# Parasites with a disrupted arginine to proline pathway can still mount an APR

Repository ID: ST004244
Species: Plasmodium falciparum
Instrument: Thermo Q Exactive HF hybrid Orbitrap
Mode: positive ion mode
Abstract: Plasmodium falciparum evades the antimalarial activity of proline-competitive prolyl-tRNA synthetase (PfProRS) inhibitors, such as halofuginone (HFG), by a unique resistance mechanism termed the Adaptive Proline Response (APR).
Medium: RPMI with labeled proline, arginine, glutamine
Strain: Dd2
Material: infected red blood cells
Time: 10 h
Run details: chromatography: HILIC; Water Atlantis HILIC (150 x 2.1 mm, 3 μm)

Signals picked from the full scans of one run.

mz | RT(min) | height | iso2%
372.310 | 7.00 | 8.8e5 | -
130.097 | 7.00 | 7.1e5 | -
146.165 | 7.00 | 5.0e5 | -
182.081 | 7.00 | 3.6e6 | -
187.225 | 7.00 | 8.9e5 | -
158.027 | 7.01 | 1.5e6 | -
130.159 | 7.01 | 5.5e5 | -
100.075 | 7.02 | 2.9e6 | -
216.085 | 7.03 | 9.5e5 | -
118.065 | 7.03 | 6.3e5 | -
187.225 | 7.04 | 8.6e5 | -
144.982 | 7.04 | 6.3e5 | -
124.087 | 7.04 | 2.5e6 | -
165.054 | 7.04 | 2.1e6 | -
136.076 | 7.04 | 1.4e6 | -
183.084 | 7.04 | 1.2e6 | -
226.045 | 7.04 | 1.0e6 | -
343.295 | 7.04 | 8.5e5 | -
158.027 | 7.05 | 1.5e6 | -
406.131 | 7.05 | 1.3e6 | -
365.276 | 7.05 | 1.2e6 | 3
196.169 | 7.05 | 3.2e6 | -
200.085 | 7.05 | 1.1e6 | 5
146.165 | 7.05 | 6.3e5 | -
645.428 | 7.05 | 3.9e5 | -
152.107 | 7.07 | 2.9e6 | -
174.136 | 7.07 | 1.7e6 | -
188.092 | 7.07 | 4.5e5 | -
166.086 | 7.07 | 1.1e6 | -
644.425 | 7.08 | 1.2e6 | -
292.132 | 7.08 | 7.9e5 | 6
318.166 | 7.08 | 4.2e5 | -
91.054 | 7.08 | 3.9e5 | -
146.165 | 7.08 | 5.7e5 | -
74.096 | 7.08 | 8.2e5 | -
183.084 | 7.08 | 4.6e5 | -
166.086 | 7.09 | 9.9e5 | -
91.054 | 7.09 | 4.5e5 | -
141.000 | 7.10 | 5.7e5 | -
174.136 | 7.11 | 1.4e6 | -
184.073 | 7.11 | 2.8e6 | -
100.075 | 7.12 | 2.7e6 | -
308.221 | 7.12 | 5.7e5 | -
141.000 | 7.13 | 5.0e5 | -
86.096 | 7.14 | 2.9e6 | -
678.469 | 7.15 | 5.4e5 | 9
184.073 | 7.15 | 3.5e6 | -
799.667 | 7.15 | 1.3e6 | -
158.027 | 7.15 | 1.2e6 | -
124.087 | 7.15 | 8.6e5 | -
166.086 | 7.18 | 5.2e5 | -
783.636 | 7.18 | 1.2e6 | -
773.651 | 7.18 | 6.2e5 | 13
198.185 | 7.19 | 3.7e6 | -
196.170 | 7.19 | 2.9e6 | 1
100.075 | 7.19 | 2.8e6 | -
74.096 | 7.19 | 1.2e6 | -
176.066 | 7.19 | 7.8e5 | -
187.225 | 7.19 | 7.4e5 | -
133.105 | 7.20 | 1.9e6 | -
158.027 | 7.20 | 1.3e6 | -
216.085 | 7.20 | 9.7e5 | -
100.075 | 7.21 | 2.8e6 | -
141.000 | 7.21 | 5.0e5 | -
757.619 | 7.21 | 3.3e6 | -
759.635 | 7.21 | 3.1e6 | 12
196.169 | 7.21 | 3.0e6 | -
150.058 | 7.21 | 2.5e6 | -
74.096 | 7.21 | 2.0e6 | -
781.618 | 7.21 | 5.6e5 | -
733.621 | 7.21 | 5.3e5 | 9
187.225 | 7.22 | 8.0e5 | -
779.602 | 7.22 | 6.0e5 | -
144.982 | 7.22 | 4.5e5 | -
124.087 | 7.23 | 9.2e5 | -
74.096 | 7.24 | 3.0e6 | -
133.032 | 7.24 | 1.8e6 | -
141.000 | 7.24 | 5.5e5 | -
100.076 | 7.24 | 2.7e6 | -
74.096 | 7.25 | 3.3e6 | -
146.165 | 7.25 | 5.8e5 | -
199.188 | 7.25 | 5.4e5 | -
133.032 | 7.25 | 2.2e6 | 5
650.438 | 7.25 | 1.5e6 | 7
104.053 | 7.25 | 9.0e5 | 5
144.982 | 7.25 | 4.8e5 | -
130.159 | 7.25 | 4.3e5 | -
197.173 | 7.25 | 4.1e5 | -
194.022 | 7.25 | 4.7e5 | -
672.420 | 7.25 | 4.2e5 | -
158.027 | 7.26 | 1.5e6 | -
228.098 | 7.26 | 7.0e5 | -
74.096 | 7.27 | 3.2e6 | -
194.154 | 7.27 | 4.0e5 | -
144.982 | 7.27 | 4.6e5 | -
753.586 | 7.28 | 1.9e6 | -
176.066 | 7.28 | 9.2e5 | -
100.075 | 7.29 | 2.9e6 | -
727.572 | 7.29 | 1.1e6 | -
706.593 | 7.29 | 2.0e6 | 5
